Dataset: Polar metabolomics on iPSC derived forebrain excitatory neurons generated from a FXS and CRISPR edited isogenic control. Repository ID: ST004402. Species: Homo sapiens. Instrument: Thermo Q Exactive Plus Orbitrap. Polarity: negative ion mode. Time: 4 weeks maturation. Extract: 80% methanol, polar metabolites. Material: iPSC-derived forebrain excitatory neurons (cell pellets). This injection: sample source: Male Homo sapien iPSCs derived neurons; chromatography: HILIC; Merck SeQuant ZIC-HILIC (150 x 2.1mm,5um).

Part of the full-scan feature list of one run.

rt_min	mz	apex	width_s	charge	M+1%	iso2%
8.10	298.114	1.5e6	14	1	11	3
8.10	165.040	4.3e5	14	-	-	-
8.13	88.039	2.1e6	6	-	-	-
8.13	271.103	3.3e5	10	1	11	-
8.18	130.050	1.3e6	13	1	7	-
8.18	171.006	7.8e5	13	-	-	-
8.18	318.096	2.8e5	12	-	-	-
8.18	130.061	2.6e5	13	-	-	-
8.30	165.018	1.1e6	6	-	-	-
8.30	75.007	2.9e5	127	-	-	-
8.32	107.035	2.9e6	33	1	4	-
8.32	132.056	1.4e6	35	-	-	-
8.32	131.035	8.7e5	35	1	6	-
8.32	118.040	6.4e5	9	1	7	-
8.32	157.051	6.1e5	22	1	9	-
8.32	130.040	5.5e5	10	-	-	-
8.32	120.056	5.1e5	22	-	-	-
8.32	159.067	4.5e5	35	1	11	-
8.32	105.045	4.2e5	33	-	-	-
8.32	186.078	3.8e5	29	-	-	-
8.32	202.072	3.0e5	13	1	11	-
8.32	172.062	2.7e5	22	-	-	-
8.32	162.066	2.7e5	35	-	-	-
8.34	145.061	1.2e7	7	-	-	-
8.34	325.126	3.0e5	10	1	13	-
8.37	121.028	9.0e5	14	-	-	-
8.37	313.113	8.2e5	13	1	11	1
8.37	87.044	4.8e5	17	-	-	-
8.37	167.043	4.6e5	19	-	-	-
8.39	127.050	1.1e6	16	1	5	-
8.39	146.064	6.2e5	16	-	-	-
8.40	292.059	3.3e5	12	-	-	-
8.42	124.006	2.9e6	13	1	2	5
8.42	193.035	1.2e6	13	1	8	-
8.42	540.055	8.1e5	12	1	17	4
8.42	662.103	6.0e5	12	1	25	6
8.44	175.024	1.3e6	13	1	7	-
8.44	121.040	3.8e5	22	-	-	-
8.49	487.179	1.2e6	11	1	21	5
8.49	466.124	5.7e5	10	1	16	3
